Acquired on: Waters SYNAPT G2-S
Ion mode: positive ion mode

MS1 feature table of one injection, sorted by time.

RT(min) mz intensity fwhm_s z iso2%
4.51 267.121 1.3e3 5 - -
4.51 463.159 1.1e3 4 - -
4.51 165.091 1.0e3 6 - -
4.51 299.091 7.7e2 5 - -
4.51 173.083 7.3e2 5 - -
4.51 245.077 6.2e2 4 - -
4.51 864.189 5.8e2 27 - -
4.51 151.076 5.8e2 8 - -
4.51 434.125 5.7e2 6 - -
4.52 372.238 1.8e3 5 - -
4.52 396.111 1.5e3 4 - -
4.52 236.111 1.5e3 5 1 -
4.52 360.148 7.6e2 15 - -
4.52 691.453 5.2e2 14 - -
4.52 497.141 4.8e2 7 - -
4.52 335.147 3.4e2 7 - -
4.54 304.115 1.2e3 4 - -
4.54 163.039 9.5e2 4 - -
4.54 267.157 7.7e2 5 - -
4.54 123.045 7.1e2 5 - -
4.54 233.118 5.5e2 4 - -
4.54 337.164 4.5e2 10 - -
4.54 226.108 3.6e2 7 - -
4.56 195.102 6.2e2 5 - -
4.56 144.992 5.9e2 44 - -
4.56 373.143 3.9e2 5 - -
4.56 768.286 3.8e2 4 - -
4.56 125.987 3.8e2 56 - -
4.56 163.076 3.2e2 9 - -
4.58 353.065 1.5e3 5 - -
4.58 594.337 7.0e2 9 2 -
4.58 353.033 4.3e2 28 - -
4.60 273.076 9.9e2 24 - -
4.60 137.096 4.6e2 34 - -
4.60 261.113 4.2e2 6 - -
4.60 232.989 3.8e2 8 - -
4.62 406.186 3.1e3 6 1 -
4.62 226.144 2.7e3 6 - -
4.62 266.137 1.8e3 6 - -
4.62 232.181 1.6e3 4 - -
